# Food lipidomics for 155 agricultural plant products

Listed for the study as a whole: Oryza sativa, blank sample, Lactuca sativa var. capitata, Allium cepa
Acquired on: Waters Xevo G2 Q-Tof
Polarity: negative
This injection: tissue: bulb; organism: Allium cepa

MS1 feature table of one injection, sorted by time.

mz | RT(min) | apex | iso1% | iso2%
303.9377 | 1.74 | 2.2e2 | - | -
322.7137 | 1.74 | 5.0e2 | - | -
671.4690 | 1.75 | 3.3e2 | - | -
144.8807 | 1.75 | 6.0e2 | - | -
160.8402 | 1.75 | 4.4e2 | - | -
178.9786 | 1.75 | 2.3e2 | - | -
263.8895 | 1.76 | 4.7e2 | - | -
564.3334 | 1.76 | 2.7e2 | - | -
187.8607 | 1.76 | 2.0e2 | - | -
252.9959 | 1.76 | 1.9e2 | - | -
691.4269 | 1.76 | 3.5e2 | - | -
177.9040 | 1.77 | 1.9e2 | - | -
132.8658 | 1.79 | 2.6e2 | - | -
220.8450 | 1.81 | 2.1e2 | - | -
199.8011 | 1.83 | 2.3e2 | - | -
162.8415 | 1.84 | 4.6e2 | - | -
256.9554 | 1.84 | 1.9e2 | - | -
195.8124 | 1.84 | 5.8e2 | - | -
322.7146 | 1.84 | 4.0e2 | - | -
197.8098 | 1.85 | 4.9e2 | - | -
255.8229 | 1.85 | 4.1e2 | - | -
137.0076 | 1.86 | 6.6e2 | - | -
669.4482 | 1.86 | 6.3e2 | - | -
297.8668 | 1.87 | 2.5e2 | - | -
125.8710 | 1.87 | 2.2e2 | - | -
299.0017 | 1.87 | 2.1e2 | - | -
124.0485 | 1.87 | 1.8e2 | - | -
142.8818 | 1.87 | 3.2e2 | - | -
134.0355 | 1.87 | 2.4e2 | - | -
261.8940 | 1.88 | 6.0e2 | - | -
167.8766 | 1.88 | 2.0e2 | - | -
540.3288 | 1.89 | 5.7e2 | - | -
197.8065 | 1.89 | 5.4e2 | - | -
693.4547 | 1.89 | 3.3e2 | - | -
322.7104 | 1.89 | 3.0e2 | - | -
160.8407 | 1.89 | 5.7e2 | - | -
210.9491 | 1.89 | 4.8e2 | - | -
261.8911 | 1.90 | 6.5e2 | - | -
259.8158 | 1.90 | 2.6e2 | - | -
695.4686 | 1.91 | 4.6e2 | - | -
134.8637 | 1.91 | 2.1e2 | - | -
318.7222 | 1.91 | 3.5e2 | - | -
125.8721 | 1.91 | 2.2e2 | - | -
106.0418 | 1.92 | 3.3e2 | - | -
197.8106 | 1.92 | 6.6e2 | - | -
540.3337 | 1.92 | 4.7e2 | 28 | -
320.7136 | 1.93 | 5.9e2 | - | -
255.8229 | 1.93 | 5.8e2 | - | -
303.9397 | 1.93 | 4.4e2 | - | -
144.9222 | 1.93 | 3.4e2 | - | -
485.2870 | 1.93 | 2.3e2 | - | -
196.8798 | 1.93 | 1.8e2 | - | -
257.8185 | 1.94 | 5.8e2 | - | -
160.8451 | 1.94 | 5.2e2 | - | -
195.8101 | 1.94 | 6.4e2 | - | -
210.9465 | 1.94 | 2.5e2 | - | -
144.8778 | 1.94 | 2.0e2 | - | -
197.8067 | 1.94 | 6.5e2 | - | -
265.8845 | 1.94 | 3.0e2 | - | -
101.9339 | 1.94 | 2.7e2 | - | -
339.9165 | 1.94 | 2.5e2 | - | -
159.9762 | 1.94 | 2.0e2 | - | -
187.8596 | 1.95 | 2.0e2 | - | -
123.0570 | 1.96 | 3.3e2 | - | -
132.8677 | 1.96 | 3.1e2 | - | -
259.8158 | 1.96 | 2.6e2 | - | -
299.8622 | 1.96 | 2.2e2 | - | -
297.8659 | 1.96 | 3.9e2 | - | -
669.4541 | 1.97 | 6.6e2 | - | -
263.8876 | 1.97 | 5.2e2 | - | -
144.8829 | 1.97 | 2.7e2 | - | -
137.0104 | 1.98 | 2.6e2 | - | -
261.8966 | 1.98 | 2.4e2 | - | -
439.2716 | 1.99 | 5.7e2 | - | -
197.8112 | 1.99 | 4.4e2 | - | -
566.3553 | 1.99 | 3.6e2 | - | -
305.9393 | 1.99 | 2.6e2 | - | -
670.4448 | 1.99 | 2.6e2 | - | -
303.9509 | 1.99 | 2.3e2 | - | -
169.8791 | 1.99 | 3.5e2 | - | -
341.0447 | 1.99 | 3.3e2 | - | -
693.4549 | 1.99 | 3.3e2 | - | -
206.9723 | 1.99 | 2.7e2 | - | -
671.4635 | 2.00 | 3.4e2 | - | -
299.8653 | 2.01 | 5.4e2 | - | -
223.8425 | 2.01 | 2.9e2 | - | -
106.0392 | 2.01 | 1.8e2 | - | -
144.8793 | 2.01 | 2.1e2 | - | -
297.8728 | 2.02 | 3.8e2 | - | -
483.2987 | 2.02 | 3.4e2 | - | -
691.4354 | 2.02 | 3.2e2 | - | -
197.8032 | 2.02 | 6.2e2 | - | -
160.8416 | 2.02 | 3.6e2 | - | -
199.8049 | 2.03 | 3.7e2 | - | -
259.8211 | 2.03 | 3.2e2 | - | -
101.9342 | 2.03 | 2.0e2 | - | -
158.9742 | 2.04 | 6.1e2 | - | -
162.8428 | 2.04 | 3.6e2 | - | -
414.3199 | 2.04 | 2.5e2 | - | -
125.8737 | 2.05 | 2.3e2 | - | -
